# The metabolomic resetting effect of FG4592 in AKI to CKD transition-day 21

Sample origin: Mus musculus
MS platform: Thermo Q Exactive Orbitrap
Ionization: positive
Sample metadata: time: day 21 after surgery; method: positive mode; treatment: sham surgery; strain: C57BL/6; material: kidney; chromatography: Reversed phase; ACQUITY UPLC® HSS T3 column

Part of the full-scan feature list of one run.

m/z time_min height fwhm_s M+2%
238.1 9.81 9.0e5 5 -
232.2 9.81 4.5e5 9 -
132.1 9.81 3.9e5 14 -
200.2 9.81 2.9e5 23 -
881.5 9.81 2.4e5 11 -
688.9 9.81 2.3e5 24 -
163.1 9.81 2.1e5 12 -
171.1 9.84 2.1e6 6 -
179.1 9.84 1.2e6 6 -
128.1 9.84 1.0e6 11 -
284.2 9.84 7.6e5 9 -
101.1 9.84 5.6e5 15 -
151.1 9.84 5.0e5 15 -
128.1 9.84 3.4e5 9 -
211.1 9.84 2.5e5 15 -
113.0 9.87 1.6e6 32 -
199.2 9.87 1.0e6 11 -
114.1 9.87 5.1e5 21 -
188.1 9.87 4.8e5 9 -
154.1 9.87 3.1e5 30 -
169.1 9.87 2.5e5 21 -
365.2 9.87 2.3e5 8 -
122.1 9.87 2.1e5 110 -
132.1 9.89 3.5e6 23 3
236.2 9.89 1.9e6 6 -
146.1 9.89 1.1e6 6 -
188.1 9.89 4.2e5 8 -
293.2 9.89 2.6e5 31 -
168.1 9.89 2.6e5 20 -
933.4 9.89 2.2e5 32 -
171.1 9.92 2.1e6 4 -
154.0 9.92 4.8e5 12 -
138.1 9.92 4.4e5 11 -
216.2 9.92 3.2e5 9 -
90.5 9.92 2.5e5 26 -
117.1 9.92 2.4e5 12 -
107.1 9.94 4.7e5 12 -
156.1 9.94 3.2e5 193 -
113.0 9.97 1.5e6 23 -
131.1 9.97 4.7e5 5 -
144.1 9.99 1.1e6 6 -
158.1 9.99 5.2e5 127 -
167.0 9.99 4.5e5 97 -
228.1 9.99 3.9e5 5 -
146.1 9.99 3.3e5 7 -
130.5 9.99 2.5e5 12 -
211.1 9.99 2.2e5 17 -
171.1 10.02 2.2e6 9 6
114.1 10.02 1.5e6 21 -
130.1 10.02 6.5e5 23 -
89.5 10.02 5.3e5 61 -
185.1 10.02 3.0e5 45 -
245.1 10.02 2.7e5 7 -
200.0 10.04 1.0e6 7 -
111.1 10.04 1.0e6 30 -
107.1 10.04 5.1e5 20 -
120.1 10.04 3.1e5 20 -
217.2 10.04 2.6e5 131 -
199.2 10.06 1.0e6 20 -
112.0 10.06 5.5e5 23 -
237.2 10.06 3.1e5 27 -
205.1 10.09 2.3e6 9 -
120.1 10.09 7.4e5 17 -
350.3 10.09 7.2e5 9 -
157.0 10.09 5.3e5 12 -
132.1 10.09 4.5e5 12 -
304.3 10.09 3.0e5 24 -
198.1 10.09 2.7e5 6 -
746.6 10.09 2.2e5 17 -
167.1 10.09 2.0e5 60 -
127.1 10.12 6.9e5 8 -
198.2 10.12 3.8e5 6 -
154.1 10.12 2.5e5 30 -
238.1 10.12 2.5e5 8 -
155.1 10.12 2.1e5 27 -
300.3 10.14 1.4e6 8 -
224.1 10.14 5.3e5 6 -
137.0 10.14 4.8e5 6 -
244.2 10.14 3.1e5 8 -
109.0 10.14 2.9e5 8 -
599.5 10.14 2.2e5 11 -
300.8 10.17 5.8e5 11 -
200.5 10.17 5.4e5 11 -
151.1 10.17 4.6e5 14 -
146.1 10.17 4.1e5 12 -
141.1 10.17 4.0e5 42 -
182.1 10.17 3.7e5 6 -
187.1 10.17 3.3e5 17 -
228.2 10.17 2.4e5 12 -
129.1 10.19 1.1e6 15 -
84.1 10.19 4.4e5 6 -
199.2 10.22 1.2e6 33 -
111.1 10.22 1.1e6 15 -
169.1 10.22 2.8e5 9 -
125.1 10.22 2.5e5 18 -
133.1 10.22 2.3e5 11 -
136.1 10.24 9.6e5 8 -
129.1 10.24 8.1e5 8 -
151.1 10.24 4.5e5 9 -
162.1 10.24 3.2e5 8 -
